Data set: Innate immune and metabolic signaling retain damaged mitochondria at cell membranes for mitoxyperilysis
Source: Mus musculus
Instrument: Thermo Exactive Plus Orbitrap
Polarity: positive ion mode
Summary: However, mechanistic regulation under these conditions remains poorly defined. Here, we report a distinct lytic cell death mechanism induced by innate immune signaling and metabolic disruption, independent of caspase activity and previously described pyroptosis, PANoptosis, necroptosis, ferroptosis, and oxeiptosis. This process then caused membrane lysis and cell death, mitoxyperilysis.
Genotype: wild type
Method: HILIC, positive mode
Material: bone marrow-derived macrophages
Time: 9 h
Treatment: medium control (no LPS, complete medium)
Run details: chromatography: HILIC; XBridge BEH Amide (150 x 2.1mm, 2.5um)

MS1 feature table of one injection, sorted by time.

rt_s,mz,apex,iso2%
5,74.0797,1.4e6,-
5,76.0391,1.3e6,-
7,167.0925,2.5e6,-
7,149.0820,2.1e6,-
7,119.0814,2.1e6,-
7,84.0555,1.7e6,-
7,176.1054,1.0e6,-
7,103.0864,9.5e5,-
7,135.0789,8.6e5,-
7,124.0762,6.6e5,-
7,115.0500,6.5e5,-
7,94.0524,4.5e5,-
7,83.0494,3.5e5,-
7,102.0742,3.1e5,-
7,126.0934,2.9e5,-
7,273.2692,2.7e5,-
7,102.0912,2.2e5,-
9,74.1131,2.0e6,-
9,74.1028,8.9e5,-
9,373.2613,3.9e5,-
9,375.2583,3.7e5,-
12,74.0790,9.1e5,-
12,238.2272,6.9e5,-
12,76.1030,6.4e5,-
12,169.1698,6.3e5,-
12,104.0236,5.1e5,-
12,186.1963,4.2e5,-
12,239.1054,2.9e5,-
12,74.1083,2.5e5,-
14,143.1542,1.4e6,-
14,74.1139,8.3e5,-
14,74.1135,6.5e5,-
14,213.1958,2.4e5,-
16,74.1132,1.5e6,-
16,171.1854,5.5e5,-
16,74.0796,4.8e5,-
19,74.0894,7.4e5,-
19,74.1138,2.6e5,-
21,74.0794,1.6e6,-
21,124.0505,5.5e5,-
23,125.0837,1.6e6,-
23,74.1129,1.2e6,-
23,125.0821,6.2e5,-
23,74.0900,4.3e5,-
23,74.0600,3.3e5,-
23,74.1046,2.3e5,-
26,74.0796,1.5e6,-
26,74.1039,3.6e5,-
26,74.1055,2.7e5,-
28,210.1962,2.7e6,-
28,88.0756,1.5e6,-
28,74.0793,1.5e6,-
30,74.0797,1.6e6,-
30,74.1133,1.2e6,-
30,124.1119,5.0e5,-
30,236.2116,3.0e5,-
33,74.0796,1.2e6,-
35,124.0505,8.4e5,-
37,74.0794,1.5e6,-
42,124.1237,2.9e5,-
44,74.1031,5.4e5,-
44,158.1287,4.8e5,-
44,209.1646,2.6e5,-
46,125.0820,1.8e6,-
46,74.0796,1.5e6,-
46,74.1137,8.2e5,-
49,126.0935,3.1e5,-
49,273.2693,3.0e5,-
51,124.0764,1.2e6,-
51,74.0792,9.9e5,-
51,83.0495,6.0e5,-
51,68.0368,2.2e5,-
53,74.1129,1.0e6,-
58,125.0833,2.5e6,-
58,68.0495,1.4e6,-
58,74.0601,7.7e5,-
58,150.0854,4.8e5,-
58,124.1230,4.2e5,-
58,126.0934,4.1e5,-
58,84.0443,3.1e5,-
58,197.1031,2.7e5,-
63,312.2888,1.3e6,-
65,94.0525,1.4e6,-
65,74.1131,1.3e6,-
65,109.0760,2.8e5,-
65,93.0447,2.5e5,-
67,98.0474,2.6e6,-
67,176.1055,2.5e6,-
67,149.0946,1.2e6,-
67,124.0506,1.2e6,-
67,112.0630,8.4e5,-
67,141.0851,4.3e5,-
67,134.0712,4.3e5,-
67,108.0681,4.3e5,-
67,180.0959,4.1e5,-
67,97.0396,3.1e5,-
67,111.0790,3.0e5,-
69,74.0900,4.9e5,-
72,74.0795,1.2e6,-
74,164.0930,2.2e5,-
76,151.0977,1.2e6,-
76,137.0821,9.9e5,-
76,112.0868,7.6e5,-
76,154.0974,7.1e5,-
76,165.1133,7.1e5,-
76,190.1085,5.4e5,-
76,153.1134,4.3e5,-
76,153.0770,4.2e5,-
76,192.1242,4.0e5,-
76,139.0977,3.8e5,-
76,243.1347,3.6e5,-
76,177.1133,3.5e5,-
76,206.1034,3.2e5,-
76,176.0929,3.1e5,-
76,155.0926,3.0e5,-
76,73.0761,2.9e5,-
76,194.1035,2.7e5,-
76,142.0974,2.7e5,-
76,220.1189,2.5e5,-
76,219.1349,2.4e5,-
76,204.1241,2.4e5,-
76,183.0875,2.2e5,-
79,125.0821,2.3e6,-
79,135.0790,2.3e6,-
79,74.1132,1.3e6,-
79,166.1086,7.7e5,-
79,265.2519,6.2e5,-
79,74.0898,5.2e5,-
79,313.2921,2.5e5,-
79,271.2050,2.3e5,-
81,176.1055,2.7e6,22
81,125.0838,2.6e6,-
81,269.2468,1.9e6,-
81,138.0661,1.2e6,-
81,74.0601,7.9e5,-
81,150.1025,7.6e5,-
81,168.0959,6.6e5,-
81,299.2935,5.2e5,-
81,295.2623,5.1e5,-
81,148.0868,3.5e5,-
81,136.0215,3.0e5,-
81,433.3302,2.6e5,-
83,162.0898,6.0e5,-
83,238.1545,5.1e5,-
83,147.0790,3.6e5,-
83,82.0328,2.3e5,-
83,74.1049,2.2e5,-
83,259.2050,2.2e5,-
88,74.0797,1.2e6,-
88,74.0896,5.2e5,-
88,154.1337,2.2e5,-
90,156.0766,1.4e6,-
90,74.1131,1.2e6,-
90,134.0711,5.1e5,-
90,75.0551,3.1e5,-
90,109.0632,2.9e5,-
90,85.0589,2.5e5,-
92,137.0947,2.4e6,-
92,136.0869,1.9e6,-
92,120.0556,1.2e6,-
92,145.1222,9.0e5,-
92,96.0555,6.6e5,-
92,126.0934,4.1e5,-
92,124.1231,4.0e5,-
92,160.0742,3.0e5,-
92,109.0759,2.5e5,-
95,237.2208,3.6e5,-
95,200.0929,2.4e5,-
99,126.0934,3.6e5,-
99,101.0664,2.4e5,-
101,74.0794,1.2e6,-
101,74.1032,4.5e5,-
104,126.1025,1.3e6,-
104,140.1181,9.5e5,-
104,238.2272,4.4e5,-
104,153.1133,3.8e5,-
104,87.0552,3.7e5,-
104,192.1242,2.8e5,-
104,175.0977,2.5e5,-
106,74.1135,9.4e5,-
108,112.0504,2.6e6,-
108,165.0769,1.6e6,-
108,113.0708,9.8e5,-
108,121.0634,8.5e5,-
108,95.0603,7.9e5,-
108,130.0862,6.7e5,-
108,72.0444,5.8e5,-
108,99.0745,5.0e5,-
108,74.0896,4.7e5,-
108,243.1737,4.5e5,-
108,90.0630,3.9e5,-
108,97.0634,3.4e5,-
108,329.1584,3.3e5,-
108,189.1133,3.2e5,-
108,109.1011,3.1e5,-
108,170.0962,3.1e5,-
108,101.0596,3.0e5,-
108,245.1894,2.7e5,-
108,420.3179,2.6e5,-
108,169.0843,2.6e5,-
